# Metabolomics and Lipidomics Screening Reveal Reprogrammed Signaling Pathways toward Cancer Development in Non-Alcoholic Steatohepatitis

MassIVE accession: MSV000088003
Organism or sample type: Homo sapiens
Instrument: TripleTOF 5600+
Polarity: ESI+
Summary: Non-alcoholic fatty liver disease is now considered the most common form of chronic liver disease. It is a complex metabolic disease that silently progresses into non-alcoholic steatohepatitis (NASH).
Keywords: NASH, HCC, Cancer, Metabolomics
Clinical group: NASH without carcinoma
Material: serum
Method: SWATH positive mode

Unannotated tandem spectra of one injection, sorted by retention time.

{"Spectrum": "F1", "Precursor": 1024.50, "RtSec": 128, "m_z": [928.778, 1001.651, 936.721, 948.562, 782.444, 798.423, 965.812, 911.727, 680.788, 796.725], "abundance": [1.00, 0.98, 0.90, 0.82, 0.77, 0.76, 0.70, 0.67, 0.59, 0.59]}

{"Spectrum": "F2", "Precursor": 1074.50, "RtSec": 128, "m_z": [1019.653, 990.730, 1060.629, 836.404, 950.786, 916.838, 886.615, 918.627, 1050.698, 978.812], "abundance": [1.00, 0.99, 0.84, 0.80, 0.74, 0.72, 0.71, 0.70, 0.65, 0.63]}

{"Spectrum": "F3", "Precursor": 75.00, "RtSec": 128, "m_z": [60.045, 59.059, 61.038, 53.003, 55.055, 58.066, 59.859, 70.066, 69.045, 56.050], "abundance": [1.00, 0.71, 0.23, 0.08, 0.08, 0.07, 0.06, 0.06, 0.05, 0.05]}

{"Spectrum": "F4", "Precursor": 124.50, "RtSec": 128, "m_z": [118.087, 58.066, 72.081, 84.044, 70.066, 55.054, 56.050, 84.081, 60.045, 59.073], "abundance": [1.00, 0.91, 0.76, 0.64, 0.49, 0.44, 0.38, 0.28, 0.27, 0.26]}

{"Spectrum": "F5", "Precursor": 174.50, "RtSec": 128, "m_z": [169.037, 162.114, 141.041, 157.098, 135.003, 152.007, 70.065, 126.029, 80.948, 170.040], "abundance": [1.00, 0.57, 0.43, 0.33, 0.27, 0.26, 0.23, 0.19, 0.12, 0.11]}

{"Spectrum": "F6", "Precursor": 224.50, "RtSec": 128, "m_z": [135.003, 203.054, 169.037, 191.018, 205.159, 80.948, 149.024, 144.101, 219.174, 213.002], "abundance": [1.00, 0.96, 0.61, 0.31, 0.30, 0.28, 0.17, 0.13, 0.11, 0.09]}

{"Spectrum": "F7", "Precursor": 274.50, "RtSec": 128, "m_z": [149.022, 135.002, 212.998, 80.947, 234.981, 203.052, 150.025, 162.047, 258.105, 221.019], "abundance": [1.00, 0.42, 0.20, 0.16, 0.15, 0.12, 0.11, 0.10, 0.10, 0.09]}

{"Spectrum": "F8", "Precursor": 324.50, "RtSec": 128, "m_z": [135.002, 234.981, 203.053, 270.958, 150.976, 169.035, 80.946, 213.000, 162.050, 301.137], "abundance": [1.00, 0.23, 0.16, 0.14, 0.13, 0.12, 0.11, 0.11, 0.10, 0.07]}

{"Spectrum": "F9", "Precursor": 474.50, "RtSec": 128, "m_z": [234.980, 135.001, 341.015, 445.122, 359.028, 270.958, 424.989, 429.088, 403.010, 304.972], "abundance": [1.00, 0.96, 0.77, 0.62, 0.59, 0.57, 0.47, 0.45, 0.39, 0.36]}

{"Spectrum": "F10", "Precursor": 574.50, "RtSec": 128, "m_z": [234.984, 446.971, 135.002, 359.028, 403.006, 304.976, 482.950, 404.954, 540.905, 350.897], "abundance": [1.00, 0.86, 0.78, 0.66, 0.64, 0.63, 0.57, 0.47, 0.46, 0.45]}

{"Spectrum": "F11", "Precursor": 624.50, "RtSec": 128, "m_z": [610.188, 611.186, 446.976, 355.072, 234.980, 359.034, 135.002, 403.016, 540.914, 203.055], "abundance": [1.00, 0.90, 0.87, 0.81, 0.55, 0.52, 0.52, 0.47, 0.45, 0.44]}

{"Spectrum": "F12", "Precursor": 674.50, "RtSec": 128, "m_z": [446.969, 462.940, 504.931, 203.050, 578.848, 135.003, 620.852, 359.031, 350.896, 562.897], "abundance": [1.00, 0.88, 0.77, 0.76, 0.59, 0.57, 0.56, 0.49, 0.47, 0.44]}

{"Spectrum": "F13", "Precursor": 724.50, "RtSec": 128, "m_z": [446.970, 638.813, 636.818, 203.051, 460.969, 593.019, 540.902, 678.815, 658.825, 504.936], "abundance": [1.00, 0.92, 0.86, 0.81, 0.71, 0.68, 0.64, 0.59, 0.58, 0.51]}

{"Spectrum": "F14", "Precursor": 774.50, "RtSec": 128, "m_z": [446.971, 680.808, 562.893, 696.772, 504.935, 359.026, 698.761, 682.796, 604.568, 759.232], "abundance": [1.00, 0.79, 0.70, 0.67, 0.67, 0.66, 0.61, 0.59, 0.59, 0.58]}

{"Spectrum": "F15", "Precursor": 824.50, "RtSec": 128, "m_z": [738.770, 620.851, 680.806, 740.775, 622.838, 624.849, 678.805, 638.812, 636.830, 504.935], "abundance": [1.00, 0.92, 0.88, 0.88, 0.81, 0.77, 0.70, 0.70, 0.65, 0.63]}

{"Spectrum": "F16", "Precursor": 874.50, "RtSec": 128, "m_z": [682.814, 680.804, 696.793, 678.817, 694.781, 203.052, 808.785, 798.736, 620.858, 738.767], "abundance": [1.00, 0.94, 0.81, 0.73, 0.73, 0.71, 0.69, 0.67, 0.63, 0.61]}

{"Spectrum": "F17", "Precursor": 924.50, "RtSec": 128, "m_z": [680.806, 832.822, 696.776, 858.867, 203.054, 828.716, 800.882, 902.780, 852.692, 812.669], "abundance": [1.00, 0.65, 0.62, 0.48, 0.47, 0.44, 0.43, 0.43, 0.42, 0.41]}

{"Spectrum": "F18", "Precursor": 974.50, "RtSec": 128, "m_z": [848.972, 700.760, 762.915, 963.707, 964.719, 203.049, 756.690, 962.598, 798.721, 870.627], "abundance": [1.00, 0.91, 0.89, 0.84, 0.73, 0.71, 0.64, 0.61, 0.59, 0.56]}

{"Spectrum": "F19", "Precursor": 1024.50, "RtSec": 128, "m_z": [992.753, 784.436, 950.565, 892.638, 895.794, 868.650, 798.430, 203.052, 858.683, 1004.525], "abundance": [1.00, 1.00, 0.95, 0.95, 0.79, 0.76, 0.75, 0.73, 0.70, 0.67]}

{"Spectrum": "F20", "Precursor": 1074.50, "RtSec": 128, "m_z": [950.754, 848.661, 1062.652, 1058.730, 986.737, 1062.462, 988.418, 1021.814, 1026.685, 1054.831], "abundance": [1.00, 0.80, 0.79, 0.74, 0.66, 0.58, 0.56, 0.55, 0.54, 0.52]}

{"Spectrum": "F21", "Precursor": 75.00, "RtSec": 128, "m_z": [60.045, 59.058, 61.037, 53.003, 55.054, 69.044, 56.050, 58.065, 70.068], "abundance": [1.00, 0.85, 0.18, 0.08, 0.07, 0.07, 0.06, 0.05, 0.04]}

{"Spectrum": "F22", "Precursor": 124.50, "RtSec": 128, "m_z": [58.066, 118.087, 72.082, 84.045, 70.066, 55.055, 59.073, 56.050, 60.045, 84.082], "abundance": [1.00, 0.94, 0.63, 0.44, 0.44, 0.38, 0.30, 0.29, 0.27, 0.25]}

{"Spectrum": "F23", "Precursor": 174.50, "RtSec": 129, "m_z": [169.035, 162.112, 141.038, 157.096, 152.008, 70.064, 135.002, 126.029, 118.086, 85.027], "abundance": [1.00, 0.54, 0.35, 0.32, 0.28, 0.25, 0.21, 0.15, 0.12, 0.11]}

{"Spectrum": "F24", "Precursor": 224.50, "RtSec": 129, "m_z": [203.051, 135.001, 169.034, 191.016, 80.946, 205.158, 149.021, 220.181, 212.998, 219.172], "abundance": [1.00, 0.91, 0.65, 0.48, 0.29, 0.27, 0.22, 0.12, 0.11, 0.11]}

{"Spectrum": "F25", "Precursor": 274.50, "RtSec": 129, "m_z": [149.021, 135.001, 212.998, 234.980, 80.946, 203.052, 258.110, 82.943, 150.024, 162.047], "abundance": [1.00, 0.53, 0.29, 0.25, 0.24, 0.17, 0.14, 0.14, 0.11, 0.11]}

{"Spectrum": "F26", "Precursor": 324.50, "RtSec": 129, "m_z": [135.002, 234.981, 213.000, 203.052, 270.961, 169.037, 150.976, 80.947, 162.049, 164.921], "abundance": [1.00, 0.27, 0.19, 0.19, 0.16, 0.14, 0.13, 0.11, 0.10, 0.09]}

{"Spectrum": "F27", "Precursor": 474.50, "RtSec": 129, "m_z": [234.980, 135.001, 341.015, 270.957, 424.987, 445.117, 359.029, 403.006, 429.085, 150.975], "abundance": [1.00, 0.84, 0.58, 0.54, 0.37, 0.37, 0.34, 0.32, 0.27, 0.26]}

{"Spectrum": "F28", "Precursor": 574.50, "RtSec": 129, "m_z": [234.981, 446.974, 403.004, 135.002, 359.028, 482.953, 350.898, 540.911, 404.952, 270.957], "abundance": [1.00, 0.75, 0.51, 0.51, 0.43, 0.42, 0.38, 0.34, 0.33, 0.31]}

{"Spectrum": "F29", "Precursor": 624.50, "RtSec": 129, "m_z": [610.184, 446.970, 355.069, 540.908, 611.184, 504.925, 612.183, 234.981, 359.029, 462.943], "abundance": [1.00, 0.87, 0.66, 0.52, 0.50, 0.49, 0.44, 0.43, 0.41, 0.40]}

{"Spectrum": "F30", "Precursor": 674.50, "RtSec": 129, "m_z": [446.974, 462.940, 203.054, 622.848, 578.868, 429.086, 620.846, 504.929, 359.030, 219.026], "abundance": [1.00, 0.76, 0.68, 0.59, 0.58, 0.57, 0.57, 0.55, 0.51, 0.50]}

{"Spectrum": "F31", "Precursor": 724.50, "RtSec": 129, "m_z": [446.968, 636.820, 593.020, 504.930, 462.936, 620.850, 656.815, 674.802, 460.966, 622.853], "abundance": [1.00, 0.88, 0.82, 0.80, 0.75, 0.71, 0.70, 0.68, 0.67, 0.66]}

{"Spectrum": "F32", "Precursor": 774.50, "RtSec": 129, "m_z": [562.890, 446.977, 203.052, 680.810, 504.933, 620.852, 622.846, 636.846, 678.816, 488.655], "abundance": [1.00, 0.73, 0.72, 0.70, 0.65, 0.64, 0.60, 0.57, 0.55, 0.55]}

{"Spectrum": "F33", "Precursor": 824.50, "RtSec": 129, "m_z": [620.842, 738.764, 680.803, 678.812, 747.820, 504.923, 203.053, 446.976, 696.777, 636.817], "abundance": [1.00, 0.81, 0.74, 0.73, 0.73, 0.67, 0.57, 0.56, 0.54, 0.51]}

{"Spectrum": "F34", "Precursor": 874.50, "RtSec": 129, "m_z": [680.805, 784.725, 682.793, 678.805, 862.823, 620.841, 696.763, 850.494, 848.837, 734.860], "abundance": [1.00, 0.94, 0.83, 0.79, 0.73, 0.69, 0.61, 0.58, 0.57, 0.57]}

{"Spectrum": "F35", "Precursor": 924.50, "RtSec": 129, "m_z": [680.807, 678.817, 888.807, 866.792, 864.819, 824.723, 832.614, 824.884, 828.660, 834.729], "abundance": [1.00, 0.70, 0.65, 0.64, 0.61, 0.60, 0.56, 0.56, 0.54, 0.54]}

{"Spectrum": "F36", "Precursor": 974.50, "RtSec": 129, "m_z": [870.654, 886.750, 874.672, 888.784, 920.783, 848.913, 962.730, 850.657, 926.758, 964.571], "abundance": [1.00, 0.85, 0.84, 0.82, 0.81, 0.80, 0.75, 0.71, 0.71, 0.69]}

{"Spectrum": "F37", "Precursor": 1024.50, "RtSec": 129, "m_z": [988.556, 968.590, 964.753, 966.809, 959.870, 1010.772, 1000.712, 976.528, 980.861, 796.728], "abundance": [1.00, 0.97, 0.64, 0.58, 0.58, 0.57, 0.56, 0.56, 0.56, 0.56]}

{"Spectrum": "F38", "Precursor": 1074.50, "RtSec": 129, "m_z": [1058.843, 964.780, 1052.698, 879.800, 1020.800, 874.644, 968.685, 798.465, 870.805, 1052.502], "abundance": [1.00, 0.89, 0.86, 0.85, 0.77, 0.69, 0.68, 0.66, 0.65, 0.64]}

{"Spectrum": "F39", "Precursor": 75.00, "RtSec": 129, "m_z": [60.045, 59.058, 61.040, 55.054, 72.081, 70.065, 53.038, 58.065, 69.045, 56.050], "abundance": [1.00, 0.74, 0.18, 0.07, 0.06, 0.06, 0.05, 0.05, 0.05, 0.04]}

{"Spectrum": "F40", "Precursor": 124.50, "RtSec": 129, "m_z": [58.066, 118.087, 84.045, 72.081, 70.065, 55.055, 84.081, 56.050, 59.072, 60.045], "abundance": [1.00, 0.92, 0.61, 0.58, 0.49, 0.39, 0.37, 0.35, 0.25, 0.20]}

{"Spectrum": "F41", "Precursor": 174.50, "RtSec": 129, "m_z": [169.034, 162.111, 141.039, 152.008, 70.064, 157.095, 135.001, 126.028, 118.084, 85.027], "abundance": [1.00, 0.58, 0.44, 0.31, 0.28, 0.28, 0.20, 0.18, 0.13, 0.11]}

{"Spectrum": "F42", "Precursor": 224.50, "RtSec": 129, "m_z": [203.053, 135.002, 169.035, 205.159, 191.018, 80.946, 149.021, 144.100, 219.176, 204.125], "abundance": [1.00, 0.84, 0.60, 0.34, 0.33, 0.25, 0.17, 0.14, 0.14, 0.09]}

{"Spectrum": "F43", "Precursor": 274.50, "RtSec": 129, "m_z": [149.022, 135.001, 212.998, 234.981, 80.946, 258.108, 203.049, 150.024, 104.105, 162.048], "abundance": [1.00, 0.36, 0.22, 0.19, 0.15, 0.12, 0.10, 0.10, 0.09, 0.09]}

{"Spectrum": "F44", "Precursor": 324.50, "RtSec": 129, "m_z": [135.003, 234.981, 203.054, 213.000, 169.037, 270.959, 150.977, 80.947, 162.050, 164.922], "abundance": [1.00, 0.25, 0.17, 0.13, 0.13, 0.12, 0.11, 0.09, 0.07, 0.06]}

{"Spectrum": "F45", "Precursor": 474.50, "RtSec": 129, "m_z": [234.983, 135.003, 445.119, 341.019, 270.961, 424.994, 359.033, 403.015, 429.088, 369.124], "abundance": [1.00, 0.84, 0.62, 0.59, 0.55, 0.46, 0.42, 0.42, 0.39, 0.36]}

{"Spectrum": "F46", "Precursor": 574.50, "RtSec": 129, "m_z": [446.969, 234.981, 135.002, 403.007, 250.954, 350.895, 424.987, 346.991, 270.955, 462.947], "abundance": [1.00, 0.90, 0.64, 0.47, 0.45, 0.42, 0.41, 0.31, 0.31, 0.30]}

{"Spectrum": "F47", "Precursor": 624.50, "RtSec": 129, "m_z": [610.172, 446.971, 355.067, 234.979, 611.181, 462.948, 403.008, 504.927, 424.987, 540.914], "abundance": [1.00, 0.88, 0.57, 0.44, 0.41, 0.37, 0.35, 0.35, 0.35, 0.34]}

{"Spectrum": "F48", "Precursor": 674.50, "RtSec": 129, "m_z": [446.971, 504.930, 462.947, 463.943, 660.817, 622.833, 620.847, 562.886, 250.952, 404.953], "abundance": [1.00, 0.60, 0.46, 0.38, 0.38, 0.34, 0.32, 0.32, 0.31, 0.31]}

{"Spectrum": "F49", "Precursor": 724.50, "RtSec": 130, "m_z": [446.972, 504.935, 562.883, 462.945, 674.791, 520.912, 638.816, 636.818, 658.816, 542.897], "abundance": [1.00, 0.69, 0.54, 0.53, 0.49, 0.47, 0.43, 0.43, 0.34, 0.34]}

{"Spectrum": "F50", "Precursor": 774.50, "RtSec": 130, "m_z": [680.804, 446.974, 203.052, 578.872, 696.785, 678.800, 758.224, 694.778, 504.933, 562.895], "abundance": [1.00, 0.99, 0.92, 0.90, 0.88, 0.80, 0.79, 0.72, 0.70, 0.67]}

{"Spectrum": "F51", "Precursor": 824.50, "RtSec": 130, "m_z": [680.806, 754.742, 738.766, 622.837, 620.855, 744.907, 778.805, 638.820, 736.746, 682.795], "abundance": [1.00, 0.95, 0.91, 0.86, 0.73, 0.73, 0.73, 0.72, 0.68, 0.62]}

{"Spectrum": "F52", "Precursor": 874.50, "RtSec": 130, "m_z": [680.811, 848.866, 814.692, 203.054, 696.789, 694.784, 620.848, 678.808, 846.877, 826.676], "abundance": [1.00, 0.85, 0.83, 0.77, 0.75, 0.75, 0.75, 0.72, 0.69, 0.62]}

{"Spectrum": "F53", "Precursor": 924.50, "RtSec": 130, "m_z": [902.826, 203.051, 783.804, 921.998, 678.814, 832.699, 756.890, 834.677, 696.770, 798.731], "abundance": [1.00, 0.77, 0.74, 0.65, 0.65, 0.56, 0.53, 0.52, 0.51, 0.51]}

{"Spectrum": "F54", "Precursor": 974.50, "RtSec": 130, "m_z": [798.735, 798.437, 958.857, 916.605, 810.737, 895.754, 889.775, 960.781, 696.787, 922.882], "abundance": [1.00, 1.00, 0.91, 0.83, 0.78, 0.76, 0.76, 0.73, 0.72, 0.71]}

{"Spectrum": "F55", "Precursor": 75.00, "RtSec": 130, "m_z": [60.045, 59.057, 61.040, 58.065, 69.045, 72.081, 53.001, 55.017], "abundance": [1.00, 0.83, 0.20, 0.07, 0.07, 0.05, 0.05, 0.05]}

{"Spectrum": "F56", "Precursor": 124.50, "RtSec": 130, "m_z": [58.064, 118.086, 72.080, 84.043, 70.063, 55.053, 56.049, 84.080, 59.071, 60.044], "abundance": [1.00, 0.81, 0.66, 0.60, 0.51, 0.34, 0.34, 0.33, 0.26, 0.21]}

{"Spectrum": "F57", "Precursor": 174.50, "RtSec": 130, "m_z": [169.034, 162.111, 141.040, 70.063, 152.007, 157.096, 135.002, 126.029, 85.027, 84.080], "abundance": [1.00, 0.52, 0.48, 0.40, 0.35, 0.28, 0.27, 0.19, 0.17, 0.17]}

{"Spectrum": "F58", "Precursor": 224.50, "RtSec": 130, "m_z": [203.054, 135.003, 169.036, 191.020, 80.948, 205.158, 149.023, 144.101, 219.175, 212.998], "abundance": [1.00, 0.79, 0.67, 0.37, 0.29, 0.24, 0.18, 0.12, 0.12, 0.11]}

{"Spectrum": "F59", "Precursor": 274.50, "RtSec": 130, "m_z": [149.023, 135.003, 212.999, 234.981, 80.948, 258.109, 203.053, 221.020, 150.976, 162.049], "abundance": [1.00, 0.51, 0.36, 0.27, 0.24, 0.16, 0.14, 0.13, 0.13, 0.13]}

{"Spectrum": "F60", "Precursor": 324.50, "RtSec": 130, "m_z": [135.002, 234.981, 203.051, 212.998, 169.033, 270.959, 150.975, 80.946, 162.049, 136.004], "abundance": [1.00, 0.32, 0.18, 0.18, 0.16, 0.16, 0.12, 0.10, 0.09, 0.07]}

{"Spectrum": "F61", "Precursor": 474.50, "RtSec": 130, "m_z": [445.124, 234.983, 270.960, 135.004, 341.018, 429.092, 424.996, 359.032, 446.129, 403.011], "abundance": [1.00, 0.98, 0.83, 0.80, 0.69, 0.61, 0.60, 0.57, 0.52, 0.50]}

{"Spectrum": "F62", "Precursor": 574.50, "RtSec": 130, "m_z": [234.983, 446.977, 403.011, 135.003, 359.032, 404.960, 350.901, 482.952, 504.930, 424.992], "abundance": [1.00, 0.62, 0.54, 0.53, 0.41, 0.32, 0.32, 0.30, 0.28, 0.28]}

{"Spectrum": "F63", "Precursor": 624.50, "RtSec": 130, "m_z": [610.184, 446.973, 611.180, 540.902, 355.065, 504.928, 612.185, 234.978, 135.001, 359.025], "abundance": [1.00, 0.99, 0.72, 0.68, 0.65, 0.58, 0.57, 0.55, 0.44, 0.42]}

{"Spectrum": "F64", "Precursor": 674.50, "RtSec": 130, "m_z": [446.976, 462.946, 504.933, 520.911, 620.850, 562.902, 622.851, 203.053, 482.955, 540.909], "abundance": [1.00, 0.65, 0.54, 0.54, 0.42, 0.42, 0.41, 0.40, 0.37, 0.36]}

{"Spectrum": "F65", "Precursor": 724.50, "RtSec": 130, "m_z": [462.956, 446.974, 504.937, 638.817, 540.907, 622.841, 203.053, 658.839, 683.015, 564.892], "abundance": [1.00, 0.87, 0.82, 0.69, 0.63, 0.62, 0.61, 0.60, 0.58, 0.57]}

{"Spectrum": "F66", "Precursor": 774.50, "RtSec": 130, "m_z": [680.798, 203.051, 678.812, 682.796, 696.759, 620.858, 710.899, 614.872, 713.915, 219.025], "abundance": [1.00, 0.80, 0.78, 0.75, 0.70, 0.66, 0.66, 0.65, 0.64, 0.64]}

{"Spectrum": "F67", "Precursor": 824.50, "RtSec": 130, "m_z": [203.053, 678.815, 636.834, 622.837, 620.845, 658.648, 682.794, 696.784, 694.759, 640.810], "abundance": [1.00, 0.73, 0.67, 0.63, 0.55, 0.53, 0.49, 0.48, 0.47, 0.45]}

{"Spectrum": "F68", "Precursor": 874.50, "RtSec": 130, "m_z": [678.803, 806.827, 798.754, 680.803, 830.666, 654.790, 622.837, 203.052, 855.762, 694.796], "abundance": [1.00, 0.92, 0.80, 0.69, 0.54, 0.53, 0.49, 0.48, 0.46, 0.43]}

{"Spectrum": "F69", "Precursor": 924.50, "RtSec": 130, "m_z": [680.794, 854.682, 858.724, 900.852, 856.692, 762.935, 678.807, 732.874, 792.863, 840.976], "abundance": [1.00, 0.85, 0.77, 0.73, 0.65, 0.63, 0.62, 0.60, 0.58, 0.58]}

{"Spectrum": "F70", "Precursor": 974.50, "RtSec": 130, "m_z": [680.811, 800.769, 928.851, 898.941, 876.834, 907.737, 752.737, 960.805, 920.717, 779.764], "abundance": [1.00, 0.96, 0.96, 0.95, 0.93, 0.88, 0.84, 0.83, 0.82, 0.81]}

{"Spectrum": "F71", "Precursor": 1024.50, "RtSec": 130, "m_z": [1002.738, 796.721, 938.693, 812.713, 907.748, 970.535, 797.751, 762.763, 998.772, 834.520], "abundance": [1.00, 0.82, 0.75, 0.72, 0.72, 0.66, 0.62, 0.61, 0.58, 0.58]}

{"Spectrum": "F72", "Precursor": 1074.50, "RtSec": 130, "m_z": [898.513, 962.822, 1060.671, 1056.359, 884.809, 1013.650, 888.662, 1058.742, 1051.586, 1044.719], "abundance": [1.00, 0.73, 0.70, 0.70, 0.64, 0.62, 0.61, 0.57, 0.57, 0.57]}

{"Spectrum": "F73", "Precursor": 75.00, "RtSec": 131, "m_z": [60.043, 59.057, 61.039, 58.064, 55.055, 53.001, 69.044], "abundance": [1.00, 0.86, 0.18, 0.13, 0.07, 0.06, 0.05]}

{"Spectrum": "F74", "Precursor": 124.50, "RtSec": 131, "m_z": [118.086, 58.064, 72.080, 84.043, 70.064, 55.053, 114.064, 56.048, 59.072, 84.080], "abundance": [1.00, 0.97, 0.54, 0.49, 0.48, 0.38, 0.33, 0.32, 0.28, 0.23]}

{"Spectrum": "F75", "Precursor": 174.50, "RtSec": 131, "m_z": [169.034, 162.111, 141.040, 70.063, 152.008, 126.028, 135.001, 157.096, 84.079, 96.017], "abundance": [1.00, 0.49, 0.43, 0.35, 0.31, 0.23, 0.23, 0.19, 0.14, 0.14]}

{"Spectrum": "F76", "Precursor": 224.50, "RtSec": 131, "m_z": [203.053, 135.002, 169.035, 191.018, 205.158, 80.946, 149.021, 219.176, 220.181, 152.013], "abundance": [1.00, 0.77, 0.72, 0.46, 0.26, 0.22, 0.17, 0.11, 0.10, 0.09]}

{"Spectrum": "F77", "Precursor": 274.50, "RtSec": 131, "m_z": [149.023, 135.002, 212.998, 234.981, 258.110, 80.948, 205.084, 150.975, 221.018, 262.126], "abundance": [1.00, 0.39, 0.29, 0.19, 0.17, 0.14, 0.11, 0.10, 0.10, 0.10]}

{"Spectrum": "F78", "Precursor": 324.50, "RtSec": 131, "m_z": [135.001, 234.980, 203.051, 169.034, 212.998, 270.957, 150.974, 80.947, 164.918, 162.047], "abundance": [1.00, 0.27, 0.19, 0.16, 0.15, 0.14, 0.12, 0.10, 0.10, 0.09]}

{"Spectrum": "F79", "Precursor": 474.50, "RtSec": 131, "m_z": [234.981, 135.001, 270.958, 341.017, 445.117, 424.988, 403.007, 429.085, 221.083, 359.030], "abundance": [1.00, 0.73, 0.58, 0.58, 0.57, 0.51, 0.44, 0.44, 0.41, 0.37]}

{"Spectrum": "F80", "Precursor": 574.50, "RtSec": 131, "m_z": [234.980, 403.005, 446.973, 135.002, 462.932, 520.917, 270.956, 540.905, 346.993, 350.898], "abundance": [1.00, 0.86, 0.80, 0.75, 0.48, 0.47, 0.41, 0.41, 0.39, 0.38]}

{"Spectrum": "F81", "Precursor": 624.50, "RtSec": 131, "m_z": [446.974, 234.983, 610.188, 355.070, 462.945, 611.178, 135.003, 504.935, 540.916, 612.188], "abundance": [1.00, 0.73, 0.67, 0.56, 0.51, 0.47, 0.46, 0.37, 0.32, 0.31]}

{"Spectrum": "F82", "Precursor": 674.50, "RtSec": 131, "m_z": [446.972, 234.981, 462.944, 504.932, 580.865, 135.002, 203.053, 562.896, 622.842, 250.952], "abundance": [1.00, 0.50, 0.48, 0.40, 0.39, 0.38, 0.38, 0.36, 0.30, 0.30]}

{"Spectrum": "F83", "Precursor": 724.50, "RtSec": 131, "m_z": [446.972, 462.945, 636.813, 622.839, 504.927, 620.847, 562.892, 359.026, 460.972, 404.956], "abundance": [1.00, 0.88, 0.86, 0.85, 0.84, 0.78, 0.77, 0.73, 0.70, 0.65]}

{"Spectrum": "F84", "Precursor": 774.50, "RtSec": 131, "m_z": [680.797, 759.223, 678.805, 758.219, 203.050, 696.768, 504.939, 548.619, 638.820, 620.847], "abundance": [1.00, 0.60, 0.60, 0.58, 0.57, 0.53, 0.49, 0.47, 0.47, 0.45]}

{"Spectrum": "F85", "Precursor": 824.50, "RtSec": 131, "m_z": [620.848, 622.841, 754.731, 636.824, 562.889, 678.802, 638.820, 696.782, 624.856, 203.053], "abundance": [1.00, 0.85, 0.81, 0.64, 0.61, 0.57, 0.54, 0.54, 0.48, 0.46]}

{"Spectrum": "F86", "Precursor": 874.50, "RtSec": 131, "m_z": [680.802, 796.715, 203.052, 678.805, 622.839, 732.856, 772.747, 712.753, 764.777, 694.801], "abundance": [1.00, 0.70, 0.62, 0.57, 0.55, 0.55, 0.54, 0.52, 0.50, 0.49]}

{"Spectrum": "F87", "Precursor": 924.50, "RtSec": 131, "m_z": [696.783, 828.857, 840.704, 798.719, 790.845, 796.728, 921.996, 792.854, 680.811, 735.797], "abundance": [1.00, 0.88, 0.82, 0.73, 0.72, 0.68, 0.66, 0.64, 0.58, 0.55]}

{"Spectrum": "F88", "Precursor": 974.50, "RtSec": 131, "m_z": [680.812, 796.424, 922.805, 958.703, 887.803, 915.819, 796.726, 906.793, 696.777, 885.909], "abundance": [1.00, 0.78, 0.75, 0.75, 0.72, 0.70, 0.65, 0.62, 0.61, 0.58]}

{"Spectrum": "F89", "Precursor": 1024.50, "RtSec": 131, "m_z": [954.361, 966.836, 900.882, 871.647, 1006.374, 1008.559, 892.773, 952.769, 1016.260, 814.690], "abundance": [1.00, 0.89, 0.86, 0.84, 0.83, 0.80, 0.78, 0.78, 0.76, 0.75]}

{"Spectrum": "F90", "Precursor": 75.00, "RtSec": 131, "m_z": [60.045, 59.057, 61.041, 53.003, 55.055, 72.081, 51.023, 69.044, 58.066, 57.058], "abundance": [1.00, 0.92, 0.28, 0.11, 0.10, 0.08, 0.05, 0.05, 0.05, 0.05]}

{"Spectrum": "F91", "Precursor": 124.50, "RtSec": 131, "m_z": [58.066, 118.086, 72.081, 84.045, 70.066, 55.055, 56.050, 60.045, 59.049, 84.081], "abundance": [1.00, 0.96, 0.54, 0.51, 0.41, 0.29, 0.27, 0.27, 0.22, 0.21]}

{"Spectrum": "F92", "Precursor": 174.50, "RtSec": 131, "m_z": [169.037, 162.114, 141.042, 152.010, 157.098, 70.065, 126.032, 135.004, 100.076, 170.038], "abundance": [1.00, 0.60, 0.41, 0.32, 0.26, 0.25, 0.18, 0.16, 0.11, 0.11]}

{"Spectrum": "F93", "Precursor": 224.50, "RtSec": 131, "m_z": [203.054, 135.003, 169.037, 205.159, 191.019, 80.949, 149.024, 219.176, 144.102, 82.946], "abundance": [1.00, 0.89, 0.84, 0.49, 0.43, 0.32, 0.27, 0.20, 0.16, 0.13]}

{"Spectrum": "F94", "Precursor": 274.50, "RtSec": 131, "m_z": [149.024, 135.003, 213.000, 234.983, 80.947, 258.111, 203.054, 150.027, 150.978, 221.019], "abundance": [1.00, 0.47, 0.32, 0.28, 0.21, 0.15, 0.14, 0.13, 0.12, 0.12]}

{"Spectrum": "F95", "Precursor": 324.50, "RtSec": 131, "m_z": [135.001, 234.980, 203.051, 150.975, 212.998, 270.960, 169.034, 80.947, 164.919, 162.050], "abundance": [1.00, 0.28, 0.19, 0.13, 0.13, 0.12, 0.11, 0.09, 0.09, 0.07]}

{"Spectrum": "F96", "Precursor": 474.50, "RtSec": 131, "m_z": [234.983, 135.004, 341.017, 445.122, 270.961, 424.993, 221.086, 359.031, 429.089, 403.013], "abundance": [1.00, 0.79, 0.57, 0.52, 0.52, 0.49, 0.30, 0.29, 0.27, 0.25]}

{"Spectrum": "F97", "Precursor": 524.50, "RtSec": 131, "m_z": [234.980, 281.048, 482.951, 135.001, 446.970, 250.953, 403.010, 282.050, 503.106, 270.963], "abundance": [1.00, 0.81, 0.73, 0.66, 0.45, 0.42, 0.39, 0.37, 0.35, 0.34]}

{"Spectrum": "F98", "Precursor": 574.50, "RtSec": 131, "m_z": [234.982, 446.974, 135.001, 403.011, 504.931, 540.915, 250.955, 359.029, 424.995, 520.924], "abundance": [1.00, 0.80, 0.55, 0.49, 0.43, 0.38, 0.37, 0.35, 0.35, 0.34]}

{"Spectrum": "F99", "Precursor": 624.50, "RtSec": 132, "m_z": [446.974, 610.186, 612.182, 234.983, 611.188, 355.065, 600.870, 135.003, 504.932, 462.946], "abundance": [1.00, 0.93, 0.63, 0.60, 0.59, 0.54, 0.42, 0.41, 0.40, 0.39]}

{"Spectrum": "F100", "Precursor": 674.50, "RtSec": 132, "m_z": [446.975, 580.862, 504.929, 203.054, 622.845, 616.844, 640.777, 520.906, 662.621, 562.898], "abundance": [1.00, 0.76, 0.71, 0.56, 0.48, 0.45, 0.44, 0.40, 0.38, 0.38]}
